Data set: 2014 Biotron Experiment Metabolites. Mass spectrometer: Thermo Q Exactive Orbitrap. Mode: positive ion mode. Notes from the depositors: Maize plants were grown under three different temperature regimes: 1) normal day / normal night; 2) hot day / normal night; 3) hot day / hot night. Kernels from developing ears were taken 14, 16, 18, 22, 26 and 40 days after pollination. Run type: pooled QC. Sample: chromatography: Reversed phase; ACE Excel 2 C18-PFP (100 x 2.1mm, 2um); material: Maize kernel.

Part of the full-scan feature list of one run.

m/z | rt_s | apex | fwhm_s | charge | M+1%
110.5223 | 621 | 7.2e5 | 1 | - | -
193.9738 | 623 | 6.6e5 | 270 | - | -
101.0717 | 623 | 4.5e6 | 5 | - | -
89.5072 | 624 | 7.2e5 | 5 | - | -
83.0611 | 625 | 1.4e7 | 6 | - | -
101.0717 | 625 | 4.5e6 | 2 | - | -
110.5224 | 626 | 6.7e5 | 4 | - | -
81.5211 | 626 | 4.4e6 | 2 | - | -
110.5223 | 627 | 6.4e5 | 1 | - | -
110.5224 | 628 | 7.2e5 | 7 | - | -
83.0611 | 629 | 1.3e7 | 3 | - | -
101.0717 | 629 | 4.5e6 | 3 | - | -
90.5266 | 631 | 3.5e6 | 1 | - | -
102.0346 | 631 | 3.7e7 | 2 | - | -
89.5073 | 632 | 6.7e5 | 4 | - | -
81.5211 | 633 | 4.3e6 | 2 | - | -
83.0612 | 633 | 1.4e7 | 4 | - | -
101.0717 | 633 | 4.8e6 | 4 | - | -
83.0611 | 636 | 1.4e7 | 3 | - | -
101.0718 | 636 | 4.9e6 | 6 | - | -
83.0611 | 640 | 1.4e7 | 2 | - | -
101.0717 | 641 | 5.0e6 | 4 | - | -
110.5224 | 641 | 6.5e5 | 7 | - | -
244.1908 | 642 | 1.3e6 | 4 | 1 | 11
83.0612 | 642 | 1.4e7 | 9 | - | -
90.5266 | 643 | 3.6e6 | 5 | - | -
101.0718 | 643 | 5.2e6 | 3 | - | -
81.5211 | 643 | 4.3e6 | 2 | - | -
81.5212 | 646 | 4.0e6 | 3 | - | -
89.5073 | 646 | 6.7e5 | 2 | - | -
81.5212 | 648 | 4.0e6 | 1 | - | -
83.0612 | 649 | 1.5e7 | 3 | - | -
101.0717 | 649 | 5.2e6 | 3 | - | -
81.5211 | 650 | 4.0e6 | 2 | - | -
110.5224 | 650 | 6.6e5 | 8 | - | -
81.5211 | 651 | 4.1e6 | 3 | - | -
83.0612 | 652 | 1.6e7 | 4 | - | -
101.0717 | 652 | 5.4e6 | 5 | - | -
333.1046 | 653 | 6.3e6 | 8 | 1 | 15
102.0344 | 655 | 3.3e7 | 4 | - | -
81.5211 | 656 | 3.8e6 | 2 | - | -
83.0612 | 656 | 1.7e7 | 5 | - | -
81.5212 | 658 | 4.0e6 | 4 | - | -
90.5266 | 658 | 3.2e6 | 1 | - | -
83.0612 | 658 | 1.5e7 | 3 | - | -
101.0718 | 659 | 5.7e6 | 9 | - | -
102.0344 | 659 | 3.3e7 | 3 | - | -
90.5266 | 660 | 3.1e6 | 4 | - | -
83.0612 | 661 | 1.6e7 | 5 | - | -
81.5211 | 662 | 3.8e6 | 6 | - | -
102.0344 | 664 | 3.2e7 | 6 | - | -
102.0344 | 667 | 3.2e7 | 2 | - | -
81.5211 | 667 | 3.7e6 | 3 | - | -
83.0611 | 669 | 1.6e7 | 4 | - | -
83.0611 | 670 | 1.6e7 | 1 | - | -
81.5211 | 671 | 3.5e6 | 2 | - | -
195.1748 | 674 | 1.0e6 | 4 | 1 | 13
101.0717 | 675 | 6.0e6 | 4 | - | -
83.0611 | 675 | 1.6e7 | 3 | - | -
83.0612 | 677 | 1.6e7 | 3 | - | -
81.5211 | 677 | 3.7e6 | 8 | - | -
101.0717 | 678 | 6.2e6 | 3 | - | -
102.0344 | 678 | 2.9e7 | 3 | - | -
90.5266 | 680 | 2.8e6 | 9 | - | -
83.0611 | 680 | 1.7e7 | 3 | - | -
101.0717 | 681 | 6.2e6 | 3 | - | -
83.0612 | 682 | 1.7e7 | 3 | - | -
102.0344 | 683 | 2.9e7 | 4 | - | -
101.0718 | 683 | 6.3e6 | 4 | - | -
81.5211 | 685 | 3.5e6 | 1 | - | -
102.0345 | 686 | 2.8e7 | 2 | - | -
81.5212 | 687 | 3.2e6 | 5 | - | -
102.0345 | 689 | 2.8e7 | 3 | - | -
83.0612 | 689 | 1.8e7 | 4 | - | -
101.0718 | 689 | 6.7e6 | 4 | - | -
250.1778 | 689 | 1.2e6 | 15 | - | -
228.1965 | 690 | 1.2e6 | 14 | 1 | 15
101.0718 | 692 | 6.6e6 | 5 | - | -
102.0346 | 692 | 2.7e7 | 8 | - | -
101.0719 | 695 | 6.7e6 | 4 | - | -
110.0208 | 695 | 6.1e6 | 20 | - | -
81.5212 | 696 | 3.2e6 | 5 | - | -
90.5267 | 696 | 2.4e6 | 11 | - | -
83.0613 | 698 | 1.8e7 | 9 | 1 | 0
81.5213 | 699 | 2.9e6 | 3 | - | -
101.0719 | 699 | 6.7e6 | 4 | - | -
102.0346 | 700 | 2.6e7 | 2 | - | -
101.0719 | 702 | 6.9e6 | 4 | - | -
102.0345 | 703 | 2.4e7 | 3 | - | -
81.5212 | 705 | 2.7e6 | 2 | - | -
101.0718 | 706 | 6.8e6 | 1 | - | -
102.0344 | 707 | 2.3e7 | 2 | - | -
81.5212 | 707 | 2.7e6 | 4 | - | -
90.5267 | 708 | 2.1e6 | 19 | - | -
83.0612 | 709 | 1.8e7 | 8 | - | -
101.0718 | 710 | 7.3e6 | 4 | - | -
81.5212 | 711 | 2.6e6 | 2 | - | -
83.0612 | 712 | 1.9e7 | 3 | - | -
102.0345 | 714 | 2.3e7 | 2 | - | -
81.5212 | 714 | 2.6e6 | 2 | - | -
